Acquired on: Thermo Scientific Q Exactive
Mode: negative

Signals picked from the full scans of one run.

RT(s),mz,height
612,224.803,1.8e5
612,227.075,1.6e5
612,252.083,1.3e5
612,130.114,1.2e5
612,88.004,1.2e5
612,130.181,1.0e5
612,157.872,9.3e4
612,512.226,8.1e4
612,130.122,6.9e4
612,308.045,6.3e4
612,126.056,6.0e4
612,138.860,5.6e4
612,425.175,5.5e4
613,168.066,3.9e5
613,136.863,3.6e5
613,101.061,3.5e5
613,430.223,2.5e5
613,377.122,1.4e5
613,214.070,1.3e5
613,289.080,1.2e5
613,365.167,1.1e5
613,226.801,1.0e5
613,254.076,8.8e4
613,436.240,8.4e4
613,470.215,8.3e4
613,288.085,7.7e4
613,227.986,7.6e4
613,227.058,6.5e4
613,101.981,6.4e4
613,304.052,5.9e4
613,448.196,5.7e4
613,251.101,5.5e4
613,366.158,5.2e4
613,125.097,4.8e4
615,272.099,4.4e5
615,131.137,4.3e5
615,317.139,2.8e5
615,414.246,1.8e5
615,338.164,1.6e5
615,190.043,1.0e5
615,136.862,9.9e4
615,264.032,9.4e4
615,399.142,8.7e4
615,441.153,7.7e4
615,382.117,6.7e4
615,335.106,5.9e4
615,166.064,5.4e4
615,141.030,5.0e4
615,270.082,5.0e4
615,127.040,4.4e4
616,294.179,3.7e5
616,219.020,3.1e5
616,128.072,2.9e5
616,170.080,2.6e5
616,336.148,2.6e5
616,147.946,2.5e5
616,204.055,2.5e5
616,167.836,1.8e5
616,169.833,1.7e5
616,228.064,1.6e5
616,150.056,1.6e5
616,93.046,1.2e5
616,323.156,1.1e5
616,142.051,1.0e5
616,314.155,1.0e5
616,254.143,1.0e5
616,265.075,1.0e5
616,355.093,9.8e4
616,114.020,8.4e4
616,248.054,8.1e4
616,103.957,7.9e4
616,171.832,6.9e4
616,138.860,5.4e4
616,192.105,5.3e4
616,134.024,5.2e4
616,118.051,5.1e4
617,246.066,3.2e5
617,146.046,2.4e5
617,233.057,1.9e5
617,155.874,1.9e5
617,221.018,1.3e5
617,222.021,1.1e5
617,299.138,9.9e4
617,294.093,9.2e4
617,118.969,9.0e4
617,360.153,8.8e4
617,150.002,8.7e4
617,157.872,8.3e4
617,221.800,7.8e4
617,274.096,7.4e4
617,423.286,7.3e4
617,156.965,6.5e4
617,108.937,6.4e4
617,312.038,5.8e4
617,116.043,4.7e4
619,306.049,1.7e5
619,148.906,1.3e5
619,120.020,9.2e4
619,251.111,8.5e4
619,214.833,8.3e4
619,194.955,6.4e4
619,122.025,5.9e4
620,146.908,2.6e5
620,137.035,1.7e5
620,102.019,1.2e5
620,85.999,1.1e5
620,223.798,4.9e4
620,194.905,4.9e4
620,170.082,4.6e4
622,77.015,2.2e5
622,212.835,1.0e5
622,370.079,8.0e4
622,215.015,6.4e4
622,157.872,6.1e4
622,124.905,6.0e4
622,214.083,5.5e4
622,118.005,4.8e4
622,227.005,4.4e4
623,73.029,4.2e5
623,130.072,2.2e5
623,151.040,1.1e5
623,130.051,8.0e4
623,150.948,8.0e4
623,204.970,6.5e4
623,105.979,6.3e4
623,198.954,5.0e4
623,141.056,4.5e4
623,159.015,4.5e4
624,128.072,3.2e5
624,175.984,2.7e5
624,119.035,1.8e5
624,328.069,9.1e4
624,150.019,4.6e4
624,171.020,4.6e4
626,141.070,9.3e4
626,99.009,7.8e4
626,100.004,6.9e4
626,221.104,6.5e4
626,282.156,5.4e4
626,225.169,5.3e4
627,151.061,1.7e5
627,279.138,4.8e4
627,188.939,4.5e4
629,117.019,2.6e5
629,286.079,1.2e5
629,301.120,8.7e4
629,159.023,5.1e4
629,153.922,4.5e4
630,199.055,3.5e5
630,148.101,2.6e5
630,90.971,1.3e5
630,244.031,1.2e5
630,290.055,1.0e5
631,100.040,1.6e5
631,264.022,9.4e4
631,131.994,6.3e4
633,206.002,1.8e5
633,149.043,1.7e5
634,188.036,9.2e4
634,144.030,5.4e4
634,239.978,4.8e4
636,306.033,1.4e5
636,319.077,9.3e4
637,222.012,1.1e5
637,346.025,4.7e4
639,147.987,2.1e5
639,123.989,1.1e5
640,181.009,1.5e5
640,162.960,4.3e4
643,130.134,3.3e5
644,207.999,5.4e4
644,232.026,4.9e4
646,130.040,2.7e5
646,233.021,1.8e5
646,270.039,5.8e4
647,136.892,1.4e5
649,332.145,3.1e5
649,222.937,4.4e4
657,130.135,1.3e5
662,140.964,1.1e5
666,256.995,1.5e5
666,223.020,9.8e4
668,240.964,5.8e4
668,338.998,4.4e4
669,143.991,1.3e5
669,141.070,1.1e5
669,246.981,4.9e4
672,219.977,4.8e4
677,105.989,4.4e5
677,211.883,4.4e4
679,180.143,3.6e5
679,77.015,1.2e5
679,202.987,5.0e4
681,238.025,3.2e5
681,93.034,2.4e5
681,181.064,1.0e5
681,586.178,4.8e4
682,163.040,3.8e5
682,119.050,2.7e5
682,405.104,1.8e5
682,361.140,1.3e5
682,236.024,9.1e4
682,459.108,8.6e4
682,216.902,7.6e4
682,580.161,7.5e4
682,276.054,7.3e4
682,278.043,7.2e4
682,248.973,6.6e4
682,216.043,6.2e4
682,399.096,5.7e4
682,236.971,5.3e4
682,399.087,5.2e4
682,314.011,4.9e4
682,193.911,4.9e4
682,441.081,4.9e4
684,338.056,3.4e5
684,322.078,1.4e5
684,130.135,7.8e4
684,148.970,6.5e4
684,541.111,4.5e4
684,147.023,4.5e4
685,284.051,1.2e5
685,217.106,7.5e4
687,278.035,1.4e5
687,143.021,8.1e4
687,360.038,7.5e4
687,184.032,6.2e4
688,124.984,1.9e5
690,234.976,1.4e5
690,344.073,1.0e5
690,420.059,1.0e5
690,283.028,1.0e5
690,236.992,7.8e4
690,314.946,6.8e4
691,156.991,4.5e5
691,202.026,3.7e5
691,299.006,2.1e5
691,220.996,2.1e5
691,127.001,1.1e5
691,374.992,1.0e5
691,359.015,7.0e4
694,77.015,1.3e5
694,115.004,6.4e4
694,162.019,4.4e4
695,146.046,3.0e5
695,132.982,2.3e5
695,148.040,9.9e4
695,380.163,8.3e4
695,383.138,7.5e4
695,215.129,6.5e4
695,181.014,6.0e4
695,130.051,5.3e4
695,320.047,5.3e4
697,254.170,3.2e5
697,199.055,3.1e5
697,281.039,3.1e5
697,278.000,2.7e5
697,360.153,1.3e5
697,501.216,1.2e5
697,263.016,1.2e5
697,134.061,1.2e5
697,182.057,1.2e5
697,182.009,1.0e5
697,201.113,9.5e4
697,156.121,8.9e4
697,370.026,8.5e4
697,495.228,8.5e4
697,237.091,8.2e4
697,200.968,8.0e4
697,223.025,7.8e4
697,354.032,7.2e4
697,597.328,5.6e4
697,112.104,5.2e4
697,109.029,5.2e4
697,173.082,4.6e4
697,278.064,4.6e4
698,126.019,2.9e5
698,334.137,2.1e5
698,208.985,2.1e5
698,98.025,2.0e5
698,232.038,1.9e5
698,221.951,1.9e5
698,111.020,1.7e5
698,108.022,1.4e5
698,313.119,1.2e5
698,96.960,1.2e5
698,327.063,1.1e5
698,126.003,1.1e5
698,132.030,1.0e5
698,94.030,9.6e4
698,154.965,9.1e4
698,336.134,7.6e4
698,183.974,7.2e4
698,152.071,6.6e4
698,425.007,6.6e4
698,141.030,6.6e4
698,152.035,6.5e4
698,221.066,6.5e4
698,112.937,6.0e4
698,432.084,6.0e4
698,199.097,5.7e4
698,79.957,5.4e4
698,136.007,5.3e4
698,228.088,5.1e4
698,157.025,4.9e4
698,125.035,4.6e4
698,463.107,4.3e4
699,202.048,2.9e5
699,281.108,2.5e5
699,103.004,1.3e5
699,236.105,1.2e5
699,215.837,1.1e5
699,108.029,9.5e4
699,560.165,7.8e4
699,234.035,6.3e4
699,170.082,6.3e4
699,82.030,6.2e4
699,284.267,5.9e4
699,81.046,5.6e4
699,107.050,5.3e4
699,158.126,5.0e4
699,254.020,4.2e4
699,136.016,4.2e4
701,127.897,4.8e5
701,393.086,2.0e5
701,258.083,1.7e5
701,247.990,8.0e4
701,112.040,6.6e4
701,225.051,6.2e4
701,159.066,5.8e4
701,223.798,4.6e4
701,297.145,4.6e4
701,186.077,4.4e4
702,255.132,4.6e5
702,233.150,2.0e5
702,99.926,1.3e5
702,212.834,1.2e5
702,221.154,1.2e5
702,240.022,1.2e5
702,236.096,1.1e5
702,214.833,1.0e5
702,190.039,9.9e4
702,120.016,9.8e4
702,155.082,8.7e4
702,349.091,8.2e4
702,205.004,7.5e4
702,121.014,7.4e4
702,221.800,7.0e4
702,131.071,6.8e4
702,379.091,6.3e4
702,217.836,6.2e4
702,395.083,5.7e4
702,220.971,4.9e4
702,260.007,4.8e4
702,442.086,4.5e4
704,379.112,2.9e5
704,274.061,2.7e5
704,156.064,2.4e5
704,117.034,2.4e5
704,166.983,1.7e5
704,254.106,1.6e5
704,319.127,1.6e5
704,232.050,1.5e5
704,402.107,1.1e5
704,132.900,1.0e5
704,315.113,1.0e5
704,227.201,1.0e5
704,214.048,9.9e4
704,200.054,9.7e4
704,292.034,9.5e4
704,192.061,9.5e4
704,398.124,9.0e4
704,173.004,8.9e4
704,100.933,8.4e4
704,235.181,7.8e4
704,415.067,7.4e4
704,331.119,7.3e4
704,534.151,7.2e4
704,352.093,6.7e4
704,289.108,6.6e4
704,96.977,6.5e4
704,137.892,6.0e4
704,263.083,5.9e4
704,123.858,5.1e4
704,294.029,4.2e4
705,174.030,2.3e5
705,210.999,2.1e5
705,76.970,1.8e5
705,171.102,1.2e5
705,356.171,1.1e5
705,95.980,1.1e5
705,114.056,1.0e5
705,215.997,7.5e4
705,425.123,6.8e4
705,130.040,6.6e4
705,210.015,5.6e4
705,329.152,5.4e4
705,315.141,5.1e4
705,250.145,4.9e4
705,173.957,4.8e4
